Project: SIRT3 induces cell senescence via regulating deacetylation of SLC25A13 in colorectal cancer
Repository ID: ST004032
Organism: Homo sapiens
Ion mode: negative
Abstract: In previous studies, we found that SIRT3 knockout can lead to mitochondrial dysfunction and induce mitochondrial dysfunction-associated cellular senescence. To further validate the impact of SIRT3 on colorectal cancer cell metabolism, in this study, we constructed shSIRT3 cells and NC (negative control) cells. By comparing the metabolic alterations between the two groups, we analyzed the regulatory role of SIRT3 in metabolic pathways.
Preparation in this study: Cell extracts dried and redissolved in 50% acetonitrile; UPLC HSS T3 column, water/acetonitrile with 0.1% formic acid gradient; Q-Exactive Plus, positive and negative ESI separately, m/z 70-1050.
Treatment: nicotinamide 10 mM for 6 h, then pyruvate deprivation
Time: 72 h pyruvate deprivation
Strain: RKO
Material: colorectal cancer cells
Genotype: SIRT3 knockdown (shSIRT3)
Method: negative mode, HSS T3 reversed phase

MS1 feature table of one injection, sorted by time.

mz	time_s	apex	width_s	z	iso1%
493.2402	498	2.2e5	4	-	-
407.1712	499	1.8e6	3	-	-
242.0659	499	1.7e6	4	-	-
271.0691	499	1.4e6	4	-	-
507.0956	499	1.2e6	4	-	-
394.0092	499	1.1e6	4	-	-
348.0039	499	9.0e5	4	-	-
390.0149	499	8.6e5	4	-	-
420.1069	499	8.0e5	4	-	-
415.0897	499	7.8e5	4	-	-
249.0871	499	6.6e5	4	-	-
219.0763	499	6.2e5	4	-	-
87.0433	499	6.2e5	4	-	-
338.9829	499	5.0e5	4	-	-
537.0794	499	4.6e5	4	-	-
379.9861	499	4.5e5	4	-	-
353.0075	499	4.2e5	5	-	-
235.0713	499	4.1e5	4	-	-
366.0018	499	3.7e5	4	-	-
547.1698	499	3.2e5	5	-	-
348.0148	499	2.9e5	4	-	-
347.0165	499	2.8e5	4	-	-
168.0650	499	2.2e5	5	-	-
416.9991	499	1.8e5	4	-	-
503.2346	500	1.0e6	5	1	20
425.1414	500	8.9e5	4	-	-
333.0753	500	7.5e5	4	-	-
517.1591	500	4.2e5	6	-	-
219.0862	500	3.4e5	6	-	-
494.9417	500	2.6e5	4	-	-
392.1188	500	2.6e5	6	-	-
297.0653	501	5.3e5	4	-	-
305.0803	501	3.3e5	6	-	-
245.0591	501	2.8e5	9	-	-
336.1191	501	2.5e5	6	-	-
333.0904	502	1.3e6	4	-	-
170.0443	502	9.2e5	5	-	-
402.0963	502	6.6e5	4	-	-
287.1061	502	4.5e5	5	-	-
414.0964	502	4.1e5	4	-	-
318.1448	502	3.8e5	4	-	-
99.0433	502	3.6e5	6	-	-
275.0698	502	2.2e5	5	-	-
263.1392	502	1.6e5	5	-	-
293.1134	503	9.7e5	5	-	-
612.2733	503	8.5e5	4	2	54
318.1085	503	4.3e5	3	-	-
171.0548	503	4.0e5	4	-	-
228.0502	503	3.2e5	4	-	-
344.1816	503	3.1e5	5	-	-
244.9744	503	2.9e5	5	-	-
126.0543	503	2.8e5	6	-	-
101.0590	503	2.7e5	6	-	-
307.1290	503	2.6e5	4	-	-
784.1473	504	1.8e6	42	-	-
342.1658	504	7.6e5	5	-	-
369.0514	504	6.3e5	6	-	-
225.8960	504	5.9e5	59	-	-
243.1703	504	5.8e5	7	-	-
307.0927	504	3.2e5	4	-	-
319.0957	504	2.8e5	4	-	-
187.0607	504	2.5e5	113	-	-
689.3106	504	2.5e5	4	-	-
144.0438	504	2.4e5	9	-	-
185.0553	504	2.2e5	8	-	-
406.1617	504	1.8e5	4	-	-
462.1539	505	2.4e5	5	-	-
227.8931	505	2.0e5	63	-	-
353.0471	505	1.9e5	16	-	-
286.0924	505	1.7e5	4	-	-
189.8565	506	1.8e6	61	-	-
160.8403	506	1.1e6	20	-	-
162.8374	506	1.0e6	30	-	-
141.8663	506	6.3e5	59	-	-
164.8345	506	4.0e5	19	-	-
143.8634	506	3.3e5	61	-	-
159.8769	506	2.5e5	58	-	-
161.8740	506	1.7e5	59	-	-
197.8065	506	1.7e5	6	-	-
501.1646	506	1.6e5	4	-	-
222.0759	507	9.1e5	4	-	-
368.0197	507	9.0e5	5	-	-
303.0646	507	6.9e5	6	-	-
785.1504	507	5.7e5	42	1	28
313.0982	507	5.5e5	4	-	-
110.0229	507	3.2e5	78	-	-
192.0321	507	3.0e5	4	-	-
260.0951	507	2.7e5	4	-	-
113.0590	507	2.0e5	150	-	-
372.2127	507	1.7e5	6	-	-
149.0260	508	2.2e6	4	1	19
375.1297	508	1.7e6	5	-	-
255.0876	508	1.3e6	4	-	-
271.1654	508	8.8e5	4	-	-
438.1244	508	6.6e5	4	-	-
414.1172	508	3.9e5	4	-	-
305.1166	508	3.2e5	6	-	-
78.9171	508	2.6e5	91	-	-
331.1499	508	1.9e5	4	-	-
199.0710	508	1.9e5	9	-	-
